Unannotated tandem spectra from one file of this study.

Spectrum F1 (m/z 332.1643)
282.1643	0.03
281.1599	0.19
280.1559	1.00
